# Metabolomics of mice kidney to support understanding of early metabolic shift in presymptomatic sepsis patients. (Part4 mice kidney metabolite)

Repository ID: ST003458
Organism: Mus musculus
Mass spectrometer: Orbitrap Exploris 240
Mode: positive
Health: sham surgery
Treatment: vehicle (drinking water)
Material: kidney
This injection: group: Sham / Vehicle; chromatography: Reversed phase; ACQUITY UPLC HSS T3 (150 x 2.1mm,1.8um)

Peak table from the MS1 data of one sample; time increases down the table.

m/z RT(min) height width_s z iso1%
828.685 7.00 3.3e5 3 - -
885.852 7.00 3.0e5 3 - -
780.226 7.00 2.9e5 4 - -
779.627 7.00 2.5e5 3 1 48
831.425 7.00 2.5e5 3 - -
933.759 7.00 2.2e5 3 - -
650.525 7.00 2.0e5 3 - -
763.401 7.01 1.7e6 3 - -
826.852 7.01 1.6e6 3 3 79
366.237 7.01 1.6e6 3 - -
763.479 7.01 1.5e6 3 - -
763.249 7.01 1.5e6 3 - -
902.019 7.01 1.4e6 3 - -
320.207 7.01 1.2e6 3 - -
901.929 7.01 1.2e6 3 - -
826.686 7.01 1.1e6 3 3 138
763.172 7.01 1.1e6 3 - -
763.556 7.01 9.4e5 3 - -
901.839 7.01 9.2e5 3 - -
826.602 7.01 9.2e5 3 2 142
902.110 7.01 9.2e5 3 - -
763.633 7.01 8.1e5 3 - -
708.946 7.01 7.6e5 3 - -
902.293 7.01 6.5e5 3 - -
708.874 7.01 6.4e5 3 - -
902.201 7.01 6.4e5 3 - -
618.349 7.01 6.2e5 2 - -
708.804 7.01 6.0e5 3 - -
709.017 7.01 5.8e5 3 - -
901.656 7.01 5.8e5 3 - -
901.747 7.01 5.7e5 3 - -
213.160 7.01 5.4e5 3 - -
618.599 7.01 4.2e5 3 - -
686.372 7.01 4.1e5 3 - -
763.020 7.01 3.2e5 3 - -
650.359 7.01 3.1e5 3 - -
828.851 7.01 2.9e5 3 - -
601.354 7.01 2.4e5 4 - -
708.354 7.01 2.4e5 3 - -
831.596 7.01 1.7e5 3 - -
825.851 7.01 1.6e5 3 - -
767.473 7.01 1.6e5 3 - -
974.785 7.01 1.5e5 3 - -
871.460 7.01 1.5e5 3 - -
318.181 7.02 9.6e5 3 - -
423.275 7.02 8.3e5 3 - -
113.060 7.02 7.7e5 3 - -
299.110 7.02 6.6e5 3 - -
760.823 7.02 6.0e5 3 - -
760.622 7.02 5.4e5 3 - -
833.632 7.02 5.3e5 3 - -
834.034 7.02 4.4e5 3 - -
763.711 7.02 4.2e5 3 - -
277.128 7.02 4.0e5 3 - -
834.234 7.02 3.2e5 3 - -
833.431 7.02 3.1e5 3 - -
195.099 7.02 3.0e5 3 - -
197.078 7.02 2.9e5 3 - -
763.786 7.02 2.2e5 3 - -
845.132 7.02 1.4e5 3 - -
783.685 7.03 1.4e6 3 2 54
627.150 7.03 9.3e5 3 - -
627.350 7.03 9.0e5 3 - -
783.435 7.03 8.1e5 4 2 140
772.383 7.03 7.4e5 3 2 80
585.373 7.03 7.2e5 3 - -
413.183 7.03 5.8e5 3 - -
227.212 7.03 5.5e5 3 - -
833.835 7.03 5.5e5 3 - -
626.949 7.03 5.3e5 3 - -
627.551 7.03 4.6e5 3 - -
819.423 7.03 3.5e5 3 - -
802.018 7.03 3.4e5 3 - -
802.219 7.03 3.2e5 3 - -
819.824 7.03 3.2e5 5 - -
317.125 7.03 2.8e5 5 - -
407.229 7.03 2.6e5 4 - -
449.289 7.03 2.5e5 3 - -
799.841 7.03 2.3e5 3 - -
522.792 7.03 2.1e5 3 - -
789.180 7.03 1.9e5 3 - -
281.196 7.03 1.4e5 5 - -
787.189 7.04 1.3e6 4 2 57
779.100 7.04 1.2e6 3 - -
787.440 7.04 1.1e6 4 - -
445.288 7.04 9.9e5 3 2 46
724.426 7.04 8.1e5 3 2 78
364.223 7.04 7.3e5 3 - -
625.896 7.04 6.9e5 3 2 66
736.865 7.04 4.4e5 4 2 81
386.205 7.04 4.4e5 3 - -
212.176 7.04 2.7e5 3 - -
524.962 7.04 2.0e5 3 3 91
116.107 7.04 2.0e5 3 - -
629.953 7.05 1.1e6 4 - -
630.153 7.05 1.1e6 3 - -
299.140 7.05 8.2e5 3 - -
111.117 7.05 6.8e5 3 - -
786.939 7.05 6.2e5 4 1 69
187.090 7.05 5.9e5 3 - -
